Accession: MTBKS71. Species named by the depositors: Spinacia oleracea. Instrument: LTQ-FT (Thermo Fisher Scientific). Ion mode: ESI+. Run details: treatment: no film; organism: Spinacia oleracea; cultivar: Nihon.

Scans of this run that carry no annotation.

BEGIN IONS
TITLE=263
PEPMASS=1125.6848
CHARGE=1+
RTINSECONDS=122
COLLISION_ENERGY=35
863.8424 2
864.9637 3
900.4896 2
950.6278 2
968.5631 2
995.7955 2
996.6252 8
1039.6035 6
1063.5352 2
1065.4966 2
1067.0236 44
1067.6365 100
1068.6962 8
1079.6632 2
1097.5242 5
1106.9921 4
1107.5935 32
1108.7255 2
END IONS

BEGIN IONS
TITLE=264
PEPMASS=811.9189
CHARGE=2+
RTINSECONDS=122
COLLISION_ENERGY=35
666.3608 31
680.1557 70
680.9949 51
722.9598 32
728.1815 9
736.7524 100
737.4410 88
788.3154 13
788.9653 17
793.6519 9
794.4103 9
1066.4708 10
1067.3922 7
1164.4609 10
1165.4211 28
1166.4965 19
1222.5173 12
1223.4071 11
END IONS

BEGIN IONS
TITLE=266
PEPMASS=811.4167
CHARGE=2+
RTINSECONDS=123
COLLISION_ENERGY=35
665.7896 12
666.5108 15
680.0538 71
680.9776 11
722.2983 8
723.0497 11
727.6517 7
736.5529 100
737.4313 16
788.0383 13
793.4286 11
994.3503 5
1065.3452 9
1066.4547 5
1164.4263 18
1165.4746 16
1221.4268 11
1222.4634 8
END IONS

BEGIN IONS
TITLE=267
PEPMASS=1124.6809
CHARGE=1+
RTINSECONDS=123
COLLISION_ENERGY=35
863.4927 1
864.4440 3
899.5895 2
912.4768 1
949.5592 2
994.5107 3
995.5007 8
1022.6090 1
1038.5060 5
1062.6941 2
1065.6399 22
1066.5365 100
1067.5447 7
1096.1362 1
1096.7654 3
1105.5745 4
1106.5836 24
1107.5345 2
END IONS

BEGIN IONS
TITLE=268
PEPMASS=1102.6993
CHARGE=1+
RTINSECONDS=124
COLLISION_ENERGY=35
485.2642 10
486.3096 14
487.2388 5
535.7054 5
607.1881 8
608.2216 8
647.2206 15
648.3170 24
665.1899 64
666.2598 100
860.2373 5
892.7269 6
893.5043 5
971.4043 6
989.3009 5
1043.6653 9
1044.2936 20
1084.6029 35
END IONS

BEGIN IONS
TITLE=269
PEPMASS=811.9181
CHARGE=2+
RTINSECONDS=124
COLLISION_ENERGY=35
666.1771 14
666.9126 9
680.1994 44
681.0022 30
723.0186 22
728.0831 6
737.0050 100
737.9092 12
788.6248 22
793.6085 10
794.4831 7
1065.3450 6
1066.4282 9
1164.4097 9
1165.4425 15
1166.4031 11
1222.5215 8
1223.4603 8
END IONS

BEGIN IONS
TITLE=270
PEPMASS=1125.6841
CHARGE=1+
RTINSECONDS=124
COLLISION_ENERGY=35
769.4355 1
863.8119 1
864.5396 2
865.5754 3
950.5631 2
995.4138 3
996.5082 9
1038.4985 2
1039.6140 8
1063.5881 2
1066.6133 26
1067.5289 100
1068.5800 7
1097.4315 3
1107.4802 28
1108.5295 2
END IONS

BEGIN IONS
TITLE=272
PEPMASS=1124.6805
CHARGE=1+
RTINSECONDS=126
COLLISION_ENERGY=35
768.4411 1
863.5674 2
864.4536 3
899.5305 2
949.4124 3
967.4844 1
994.7305 4
995.5549 8
1037.6826 2
1038.5991 5
1062.6392 2
1065.4987 23
1066.5094 100
1067.6332 7
1096.6033 4
1105.7354 6
1106.5923 25
1107.6326 2
END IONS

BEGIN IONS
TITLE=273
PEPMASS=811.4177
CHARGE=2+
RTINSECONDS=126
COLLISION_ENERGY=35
666.0412 22
666.9706 5
679.7010 31
680.4600 42
722.5661 19
728.1179 6
736.5038 100
737.3787 20
788.0801 17
793.5347 9
994.3940 5
1065.3203 9
1066.3616 7
1164.4526 18
1165.5066 15
1166.5004 4
1221.4788 9
1222.4116 9
END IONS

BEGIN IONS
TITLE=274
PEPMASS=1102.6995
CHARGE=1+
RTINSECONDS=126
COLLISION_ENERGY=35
339.1570 8
485.3569 14
486.3601 16
487.2517 9
504.3013 11
607.3037 14
608.2651 10
647.3607 17
648.3141 28
665.2256 81
666.2907 100
746.0315 7
874.6936 7
892.4382 14
893.3192 7
971.4551 8
1044.2146 47
1084.6306 43
END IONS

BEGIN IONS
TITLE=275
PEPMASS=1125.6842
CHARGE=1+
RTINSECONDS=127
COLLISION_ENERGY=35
821.5951 1
864.7761 1
865.5831 2
900.3396 2
950.5676 1
995.4403 2
996.4741 7
1039.5719 5
1063.6627 1
1067.4030 100
1068.5006 7
1097.7375 3
1107.5365 26
1108.5906 1
END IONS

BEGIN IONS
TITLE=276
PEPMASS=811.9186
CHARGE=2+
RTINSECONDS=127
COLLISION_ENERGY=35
666.2083 26
666.9652 15
680.1940 68
680.9639 41
722.7960 19
723.5494 12
728.1168 10
736.7260 100
737.4532 59
788.5441 23
794.0549 10
1066.4031 11
1164.4773 10
1165.4719 27
1166.4727 13
1221.5607 7
1222.4846 14
1223.4312 8
END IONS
